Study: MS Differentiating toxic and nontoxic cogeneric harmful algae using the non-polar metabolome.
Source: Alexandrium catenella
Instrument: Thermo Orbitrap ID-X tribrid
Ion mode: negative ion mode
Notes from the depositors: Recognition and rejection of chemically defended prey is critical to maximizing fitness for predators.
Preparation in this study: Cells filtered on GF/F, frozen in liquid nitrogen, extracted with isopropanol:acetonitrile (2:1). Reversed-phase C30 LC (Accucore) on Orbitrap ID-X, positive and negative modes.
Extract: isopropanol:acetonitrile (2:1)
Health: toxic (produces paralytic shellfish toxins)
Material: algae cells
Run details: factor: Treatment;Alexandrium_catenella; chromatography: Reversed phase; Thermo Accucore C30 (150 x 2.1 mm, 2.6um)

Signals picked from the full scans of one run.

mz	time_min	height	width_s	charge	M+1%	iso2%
1381.006	4.11	3.5e5	4	1	99	50
700.477	4.11	2.6e5	8	-	-	-
933.575	4.11	2.6e5	3	1	71	-
667.526	4.11	2.5e5	4	-	-	-
1015.529	4.11	2.0e5	4	1	93	-
995.632	4.11	1.9e5	3	1	60	-
1448.033	4.11	1.8e5	4	1	111	39
651.531	4.11	1.7e5	5	-	-	-
661.468	4.11	1.6e5	4	-	-	-
774.500	4.11	1.3e5	2	-	-	-
721.498	4.11	1.1e5	3	-	-	-
925.620	4.11	9.5e4	4	-	-	-
160.842	4.11	9.1e4	4	-	-	-
759.518	4.12	5.3e5	5	1	35	14
775.497	4.12	5.0e5	3	1	52	-
170.833	4.12	4.0e5	3	-	-	-
731.489	4.12	3.7e5	3	1	60	-
495.454	4.12	2.9e5	4	1	32	-
935.554	4.12	2.6e5	4	1	46	-
172.830	4.12	2.5e5	3	-	-	-
168.836	4.12	2.4e5	3	-	-	-
231.932	4.12	1.8e5	6	-	-	-
929.489	4.12	1.3e5	6	1	64	-
735.484	4.12	1.1e5	2	-	-	-
174.829	4.12	1.0e5	3	-	-	-
991.581	4.12	9.9e4	2	1	61	-
381.019	4.12	9.3e4	16	-	-	-
1151.956	4.13	2.3e5	3	1	83	-
600.440	4.13	2.1e5	4	-	-	-
173.435	4.13	1.7e5	12	-	-	-
1009.591	4.13	1.5e5	3	1	77	-
649.480	4.13	1.3e5	5	-	-	-
172.832	4.13	1.1e5	3	-	-	-
577.031	4.13	9.8e4	6	-	-	-
727.302	4.13	9.6e4	2	-	-	-
969.524	4.13	9.6e4	8	-	-	-
1571.055	4.14	3.6e5	3	1	112	56
746.467	4.14	2.6e5	8	1	44	-
153.868	4.14	1.4e5	4	-	-	-
811.514	4.14	1.3e5	4	-	-	-
889.529	4.14	1.2e5	3	-	-	-
664.388	4.14	1.1e5	3	-	-	-
200.859	4.14	1.1e5	4	-	-	-
1342.004	4.14	9.4e4	3	1	104	-
892.536	4.14	9.1e4	4	-	-	-
999.534	4.15	2.6e5	6	1	63	28
814.525	4.15	2.5e5	4	-	-	-
1059.592	4.15	1.9e5	3	1	58	-
893.545	4.15	1.6e5	6	1	53	-
1230.983	4.15	1.5e5	2	-	-	-
818.554	4.15	9.1e4	8	-	-	-
812.509	4.16	3.2e5	4	1	59	33
776.532	4.16	3.0e5	4	1	46	-
1600.079	4.17	3.2e5	3	1	77	40
936.515	4.17	2.5e5	4	1	60	-
1125.714	4.17	2.3e5	6	1	81	-
1597.070	4.17	1.5e5	3	1	91	96
858.610	4.17	1.1e5	4	-	-	-
714.526	4.17	1.0e5	6	-	-	-
890.525	4.18	5.0e5	5	1	71	-
852.585	4.19	1.4e5	4	-	-	-
887.518	4.19	1.1e5	4	-	-	-
728.507	4.19	3.2e5	6	1	43	-
961.611	4.20	5.2e5	5	-	-	-
861.560	4.20	2.1e5	6	1	52	-
915.546	4.20	1.5e5	3	-	-	-
1588.114	4.20	8.9e4	3	-	-	-
665.511	4.21	1.3e5	8	1	56	-
173.436	4.21	1.0e5	4	-	-	-
1177.766	4.21	9.0e4	3	1	70	-
497.025	4.21	8.9e4	25	-	-	-
724.573	4.22	4.2e5	4	1	50	21
764.568	4.22	3.7e5	4	1	51	-
792.561	4.22	2.1e5	4	1	36	-
924.552	4.22	1.9e5	4	1	59	-
373.010	4.22	1.9e5	30	-	-	-
813.491	4.22	1.5e5	4	1	51	-
906.556	4.22	1.3e5	3	-	-	-
583.414	4.22	1.3e5	4	-	-	-
1511.078	4.22	1.1e5	2	1	46	-
952.547	4.22	1.1e5	4	-	-	-
467.014	4.22	9.8e4	19	-	-	-
368.999	4.22	9.8e4	29	-	-	-
587.013	4.22	9.1e4	50	-	-	-
800.545	4.23	5.0e5	4	1	48	42
962.614	4.23	2.7e5	5	1	40	-
908.611	4.23	2.0e5	4	1	57	-
946.549	4.23	1.4e5	5	1	80	-
838.551	4.23	1.4e5	4	1	46	-
688.477	4.23	1.2e5	5	-	-	-
1178.830	4.23	1.1e5	4	1	89	-
771.527	4.23	1.0e5	9	-	-	-
714.544	4.23	1.0e5	4	-	-	-
1050.520	4.23	9.6e4	4	-	-	-
917.544	4.24	4.8e5	5	1	58	-
620.489	4.24	3.1e5	4	1	43	-
832.616	4.24	2.3e5	4	1	44	-
711.484	4.24	1.8e5	9	1	62	-
758.579	4.25	1.7e5	4	1	58	-
846.610	4.26	3.0e5	4	1	48	19
675.465	4.26	3.0e5	5	1	51	-
821.467	4.26	1.4e5	5	1	76	-
707.489	4.26	1.0e5	4	1	58	-
751.496	4.27	4.1e5	5	1	51	-
999.534	4.27	2.3e5	5	-	-	-
834.541	4.27	1.2e5	4	-	-	-
383.014	4.27	1.1e5	16	-	-	-
814.532	4.27	1.0e5	6	-	-	-
609.484	4.27	1.0e5	5	-	-	-
919.550	4.27	9.0e4	6	-	-	-
787.514	4.28	4.6e5	4	-	-	-
911.520	4.28	3.3e5	4	-	-	-
828.621	4.28	2.7e5	4	1	46	-
610.505	4.28	1.6e5	5	-	-	-
1057.576	4.28	1.6e5	3	1	45	-
789.511	4.28	1.5e5	4	1	39	-
843.561	4.28	1.3e5	10	-	-	-
933.518	4.28	1.3e5	4	1	73	-
1241.723	4.28	1.1e5	4	-	-	-
819.484	4.28	1.1e5	5	-	-	-
849.514	4.29	1.3e5	10	1	60	-
750.500	4.29	1.0e5	4	-	-	-
872.554	4.29	9.2e4	4	-	-	-
1355.720	4.30	1.8e5	7	1	85	29
850.569	4.30	1.1e5	9	-	-	-
1121.334	4.30	1.0e5	4	-	-	-
1153.971	4.30	9.9e4	3	1	76	-
922.551	4.31	4.7e5	5	1	47	-
806.543	4.31	2.5e5	4	1	35	-
487.020	4.31	1.5e5	17	-	-	-
912.523	4.31	1.5e5	6	-	-	-
401.005	4.31	9.8e4	24	-	-	-
596.489	4.31	9.3e4	6	-	-	-
945.577	4.31	9.3e4	4	-	-	-
663.495	4.31	2.9e5	6	1	52	-
968.541	4.31	1.8e5	4	1	69	-
844.535	4.31	1.7e5	5	-	-	-
758.488	4.31	1.4e5	5	1	45	-
666.456	4.31	1.3e5	4	-	-	-
715.039	4.31	9.6e4	20	-	-	-
405.071	4.31	9.5e4	27	-	-	-
284.997	4.31	9.1e4	22	-	-	-
866.600	4.32	2.1e5	4	1	56	-
769.547	4.32	1.8e5	5	1	64	-
351.008	4.32	1.2e5	5	-	-	-
951.636	4.32	9.4e4	3	1	78	-
681.542	4.33	2.2e5	7	1	44	-
767.504	4.33	2.1e5	5	1	48	-
866.564	4.33	1.7e5	4	1	49	-
212.911	4.33	1.3e5	13	-	-	-
218.989	4.33	9.8e4	37	-	-	-
533.043	4.33	9.7e4	15	-	-	-
793.468	4.34	3.2e5	4	1	51	-
699.516	4.34	2.5e5	5	1	46	-
755.532	4.34	1.9e5	4	1	56	-
521.470	4.34	1.4e5	8	1	47	-
226.995	4.34	1.2e5	40	-	-	-
638.483	4.34	1.1e5	6	-	-	-
891.546	4.34	1.0e5	4	-	-	-
515.016	4.34	1.0e5	71	-	-	-
501.036	4.34	9.9e4	16	-	-	-
583.038	4.34	9.4e4	23	-	-	-
194.989	4.34	9.1e4	29	-	-	-
355.019	4.35	1.7e5	16	-	-	-
633.485	4.35	1.7e5	6	-	-	-
341.145	4.35	1.2e5	20	-	-	-
1007.612	4.36	1.1e5	14	-	-	-
593.082	4.36	9.9e4	17	-	-	-
747.477	4.37	5.5e5	4	-	-	-
933.539	4.37	2.8e5	6	1	76	21
383.353	4.37	2.5e5	12	-	-	-
345.104	4.37	2.3e5	16	-	-	-
611.452	4.37	1.7e5	7	-	-	-
483.454	4.37	1.3e5	6	-	-	-
479.091	4.37	1.2e5	11	-	-	-
326.988	4.37	8.9e4	30	-	-	-
293.176	4.38	2.9e5	9	-	-	-
743.532	4.38	2.6e5	5	1	50	-
869.499	4.38	1.8e5	4	1	71	-
749.473	4.38	1.4e5	3	-	-	-
849.535	4.38	1.3e5	4	-	-	-
248.961	4.38	1.2e5	6	-	-	-
774.496	4.38	9.9e4	4	-	-	-
800.516	4.39	4.9e5	3	-	-	-
916.583	4.39	4.7e5	4	1	60	18
299.099	4.39	4.1e5	17	-	-	-
719.452	4.39	2.3e5	4	1	43	-
725.532	4.39	1.8e5	5	-	-	-
525.454	4.39	1.4e5	6	1	30	-
1158.783	4.39	1.3e5	6	1	103	-
981.487	4.39	9.4e4	4	1	65	-
650.468	4.40	4.9e5	4	1	35	-
836.581	4.40	3.9e5	4	1	54	24
564.463	4.40	3.7e5	4	-	-	-
852.585	4.40	1.2e5	5	-	-	-
784.496	4.40	1.1e5	3	-	-	-
1027.566	4.41	2.5e5	4	1	102	25
433.012	4.41	9.6e4	37	-	-	-
766.505	4.41	9.5e4	3	-	-	-
734.499	4.41	9.0e4	3	-	-	-
